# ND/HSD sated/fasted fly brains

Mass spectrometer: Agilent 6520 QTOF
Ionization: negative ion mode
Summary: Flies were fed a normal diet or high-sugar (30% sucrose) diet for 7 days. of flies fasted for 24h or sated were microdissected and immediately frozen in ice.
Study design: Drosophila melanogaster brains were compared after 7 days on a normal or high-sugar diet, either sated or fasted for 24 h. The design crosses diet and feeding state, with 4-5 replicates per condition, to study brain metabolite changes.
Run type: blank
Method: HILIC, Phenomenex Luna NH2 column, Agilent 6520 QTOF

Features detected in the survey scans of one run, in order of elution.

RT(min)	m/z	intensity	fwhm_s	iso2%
4.24	253.018	6.6e2	12	-
4.24	499.145	6.6e2	8	-
4.29	259.919	6.2e2	42	-
4.31	318.887	5.6e2	11	-
4.32	121.028	7.9e2	14	-
4.36	152.933	5.5e2	10	-
4.37	432.274	9.7e2	7	-
4.37	807.998	6.2e2	7	-
4.37	417.076	5.9e2	12	-
4.39	327.187	6.7e2	13	-
4.41	234.923	8.0e2	68	-
4.41	183.010	5.9e2	8	-
4.42	500.148	6.2e2	19	-
4.49	432.280	1.2e3	9	-
4.49	968.999	1.1e3	49	-
4.51	335.899	8.9e2	10	-
4.51	235.178	8.0e2	7	-
4.52	176.928	8.7e2	7	-
4.54	338.896	8.9e2	39	-
4.54	881.023	6.0e2	27	-
4.56	380.905	6.4e2	17	-
4.56	486.133	6.3e2	20	-
4.56	256.238	5.5e2	10	-
4.57	254.905	1.0e3	14	-
4.57	330.919	7.1e2	7	-
4.59	396.859	7.3e2	14	-
4.61	209.069	8.4e2	63	-
4.61	274.880	5.5e2	26	-
4.64	310.902	7.3e2	23	-
4.64	358.881	6.7e2	15	-
4.66	280.985	5.8e2	11	-
4.66	808.000	5.6e2	12	-
4.67	337.311	9.9e2	21	-
4.67	352.857	7.1e2	21	-
4.67	1042.042	6.3e2	35	-
4.69	335.903	9.7e2	24	-
4.69	330.982	7.1e2	24	-
4.71	325.023	7.1e2	14	-
4.71	176.926	6.9e2	8	-
4.72	471.118	6.9e2	16	-
